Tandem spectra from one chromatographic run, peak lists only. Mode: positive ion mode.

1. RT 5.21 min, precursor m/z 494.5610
(85.101,6) (242.284,15) (270.319,11) (494.568,1000)

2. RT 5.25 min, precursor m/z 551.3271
(71.085,132) (249.067,522) (251.958,114) (298.343,137) (305.131,654) (322.338,99) (361.193,1000) (417.253,326) (473.317,567) (474.327,193)

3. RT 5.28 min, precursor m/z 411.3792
(77.898,65) (79.053,49) (81.069,324) (107.092,52) (109.102,1000) (181.037,54) (200.035,86) (274.987,55) (289.925,65) (325.321,54)

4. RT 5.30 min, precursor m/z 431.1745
(134.076,74) (195.008,29) (256.080,26) (272.876,25) (400.137,46) (401.129,99) (415.148,423) (416.157,165) (417.177,51) (431.178,1000)

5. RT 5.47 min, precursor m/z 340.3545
(71.047,18) (72.057,7) (88.075,142) (89.074,8) (130.120,8) (191.091,7) (233.735,9) (268.305,7) (284.288,7) (340.358,1000)

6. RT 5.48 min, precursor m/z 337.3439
(83.077,107) (96.088,132) (107.087,132) (149.137,174) (214.978,141) (226.159,189) (262.027,119) (267.269,243) (279.271,108) (337.342,1000)

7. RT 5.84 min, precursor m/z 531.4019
(77.006,115) (104.999,669) (106.997,87) (119.082,90) (283.155,101) (345.214,313) (346.211,94) (352.365,100) (398.372,113) (531.394,1000)

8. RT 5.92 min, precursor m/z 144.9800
(80.906,104) (80.938,108) (98.947,98) (108.996,120) (116.970,54) (121.966,1000) (131.963,152)

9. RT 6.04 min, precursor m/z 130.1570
(80.007,121) (130.157,1000)

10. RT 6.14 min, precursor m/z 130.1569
(116.972,112) (117.958,100) (130.160,1000)

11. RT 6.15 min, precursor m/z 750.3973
(333.068,42) (693.355,204) (694.354,71) (695.358,63) (709.384,1000) (710.392,376) (711.386,355) (712.396,43)

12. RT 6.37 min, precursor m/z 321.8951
(137.927,749) (152.951,910) (153.955,625) (154.953,279) (156.947,571) (170.961,665) (254.890,330) (270.886,697) (288.893,1000) (298.881,991)

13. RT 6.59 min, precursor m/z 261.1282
(79.018,773) (116.973,643) (124.937,547) (152.985,637) (154.947,1000) (156.962,575) (170.996,860) (194.014,573) (233.904,545) (251.914,729)

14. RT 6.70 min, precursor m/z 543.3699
(152.949,345) (162.936,297) (180.942,920) (182.938,358) (208.972,211) (218.993,416) (230.993,211) (329.108,303) (509.155,231) (543.369,1000)

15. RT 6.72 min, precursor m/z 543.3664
(134.941,195) (152.950,288) (178.927,146) (180.946,1000) (182.944,376) (188.989,143) (198.959,322) (219.001,145) (222.989,159) (329.113,173)

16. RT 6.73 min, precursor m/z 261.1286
(79.018,220) (92.948,96) (154.948,185) (166.957,111) (170.995,325) (172.961,110) (176.002,157) (180.988,115) (200.955,117) (261.131,1000)

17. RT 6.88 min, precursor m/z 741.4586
(327.079,150) (383.141,304) (439.205,527) (495.268,795) (496.270,228) (551.330,445) (607.393,616) (608.395,211) (663.456,1000) (664.457,357)

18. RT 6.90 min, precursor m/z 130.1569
(74.098,89) (130.159,1000)

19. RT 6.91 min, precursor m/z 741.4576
(327.076,223) (383.143,452) (439.204,609) (495.267,1000) (496.272,353) (551.332,515) (607.393,634) (608.395,157) (663.455,947) (664.457,255)

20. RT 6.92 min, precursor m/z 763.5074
(101.070,1000) (102.073,74) (102.128,482) (685.439,521) (686.438,222)

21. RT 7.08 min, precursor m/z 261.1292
(105.069,431) (121.076,258) (154.949,1000) (155.955,575) (156.960,663) (172.990,284) (189.091,580) (194.016,553) (233.904,319) (245.160,260)

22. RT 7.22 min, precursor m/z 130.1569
(118.809,120) (118.963,48) (130.158,1000)

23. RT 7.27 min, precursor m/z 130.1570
(84.080,1000) (93.963,725) (118.969,481)

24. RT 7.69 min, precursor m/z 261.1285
(92.949,33) (105.080,42) (124.935,33) (152.950,38) (156.095,33) (156.961,53) (170.995,34) (194.014,77) (245.150,33) (261.132,1000)

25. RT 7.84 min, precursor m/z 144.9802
(70.958,49) (72.937,46) (88.916,56) (98.963,56) (100.942,54) (108.949,45) (115.988,87) (121.965,1000) (124.984,98) (131.952,162)

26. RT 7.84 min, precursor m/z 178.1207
(79.020,171) (91.055,1000) (96.007,102) (106.967,103) (119.048,386) (133.962,111) (134.956,193) (150.951,203) (152.970,297) (178.124,675)

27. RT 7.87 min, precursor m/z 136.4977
(76.999,157) (77.987,345) (86.003,242) (86.993,814) (95.010,1000) (95.999,800) (97.004,60) (104.015,494) (116.007,67) (125.011,61)

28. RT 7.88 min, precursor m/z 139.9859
(78.996,65) (80.021,81) (93.942,64) (95.999,224) (97.000,196) (98.006,260) (99.003,111) (106.009,64) (116.972,1000) (126.968,305)

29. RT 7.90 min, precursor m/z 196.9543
(79.020,160) (95.998,152) (106.924,208) (134.956,1000) (150.920,157) (152.804,182) (152.968,975) (152.999,178) (155.947,291) (156.969,157)

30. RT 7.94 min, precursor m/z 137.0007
(76.999,62) (77.988,304) (86.004,292) (86.993,915) (87.997,89) (95.009,1000) (95.999,661) (104.014,306) (116.006,167) (125.010,107)

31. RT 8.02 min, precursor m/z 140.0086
(78.996,537) (80.992,313) (88.994,181) (97.008,1000) (99.004,775) (110.009,125) (115.019,101) (124.965,440) (124.998,177) (125.969,153)

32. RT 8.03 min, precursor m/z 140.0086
(78.997,601) (80.993,322) (97.006,1000) (99.003,791) (110.009,272) (117.003,147) (119.013,244) (124.965,581) (125.955,146) (125.974,160)

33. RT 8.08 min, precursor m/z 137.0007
(77.987,192) (86.003,356) (86.993,874) (87.929,70) (95.009,1000) (95.999,797) (97.004,75) (104.015,772) (116.005,279) (125.011,82)

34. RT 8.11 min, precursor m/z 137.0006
(77.987,225) (86.003,234) (86.993,396) (87.996,77) (95.009,1000) (95.999,743) (97.003,151) (102.950,60) (104.013,381) (116.006,220)

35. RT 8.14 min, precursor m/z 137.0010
(77.988,355) (86.003,298) (86.993,799) (94.989,65) (95.010,1000) (95.998,448) (99.004,128) (104.014,425) (116.006,163) (125.011,85)

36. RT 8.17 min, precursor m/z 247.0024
(125.001,181) (140.997,185) (143.012,370) (143.983,230) (159.007,1000) (168.918,184) (168.993,280) (171.904,231) (186.928,493) (187.002,545)

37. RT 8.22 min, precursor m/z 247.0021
(124.999,190) (140.998,242) (143.011,510) (143.983,201) (153.893,220) (159.007,1000) (168.992,385) (171.906,196) (186.928,393) (187.001,705)

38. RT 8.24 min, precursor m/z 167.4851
(90.947,340) (100.001,901) (101.998,1000) (108.016,359) (109.006,681) (116.912,307) (134.920,310) (134.956,887) (152.931,337) (152.966,803)

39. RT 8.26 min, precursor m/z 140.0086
(78.995,246) (87.995,67) (97.007,1000) (99.002,476) (104.958,61) (115.017,71) (124.965,301) (125.006,70) (125.972,84) (132.006,62)

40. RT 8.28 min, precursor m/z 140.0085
(77.019,81) (78.997,272) (80.993,263) (90.988,94) (97.008,1000) (99.003,672) (110.009,223) (119.013,94) (122.966,59) (124.966,215)

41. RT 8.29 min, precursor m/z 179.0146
(101.003,512) (124.966,146) (131.996,106) (134.957,123) (140.011,872) (142.977,485) (143.980,105) (152.967,145) (159.007,1000) (174.986,110)

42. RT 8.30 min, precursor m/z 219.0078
(97.008,269) (99.004,88) (125.971,110) (140.997,153) (143.983,354) (152.965,94) (157.012,101) (158.954,157) (159.006,1000) (219.011,78)

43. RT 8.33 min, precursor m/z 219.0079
(97.008,121) (122.988,54) (134.956,76) (140.997,179) (143.927,56) (143.983,406) (158.957,79) (159.007,1000) (161.993,55) (219.009,177)

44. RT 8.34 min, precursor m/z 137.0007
(77.000,107) (77.988,146) (86.004,562) (86.993,942) (87.993,133) (95.010,1000) (95.998,922) (97.003,153) (99.005,86) (104.013,362)

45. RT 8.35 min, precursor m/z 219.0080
(98.998,62) (134.957,79) (140.997,125) (142.973,48) (143.924,83) (143.984,293) (153.923,52) (158.956,158) (159.008,1000) (219.011,123)

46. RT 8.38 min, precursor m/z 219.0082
(90.984,57) (125.974,87) (134.955,59) (141.000,98) (143.984,200) (150.953,53) (158.954,75) (159.007,1000) (201.000,52) (219.009,134)

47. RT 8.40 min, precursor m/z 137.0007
(86.005,388) (86.994,337) (87.100,64) (87.997,67) (95.009,1000) (95.999,602) (97.002,120) (99.004,90) (104.011,289) (125.009,116)

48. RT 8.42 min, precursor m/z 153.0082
(78.997,574) (97.007,1000) (101.014,341) (104.994,234) (109.014,264) (118.018,288) (123.007,287) (132.014,237) (140.979,231) (141.018,292)

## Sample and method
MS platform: Maxis II HD Bruker q-TOF
Study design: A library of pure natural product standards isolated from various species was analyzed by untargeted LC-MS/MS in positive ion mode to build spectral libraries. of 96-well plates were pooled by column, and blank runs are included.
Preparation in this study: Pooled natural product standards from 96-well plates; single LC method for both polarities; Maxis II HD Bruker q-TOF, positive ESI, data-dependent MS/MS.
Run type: standard
Study: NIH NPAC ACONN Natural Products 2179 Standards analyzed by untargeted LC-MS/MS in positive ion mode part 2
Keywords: Standards, Natural Products, NIH, Spectral libraries, Pure compounds
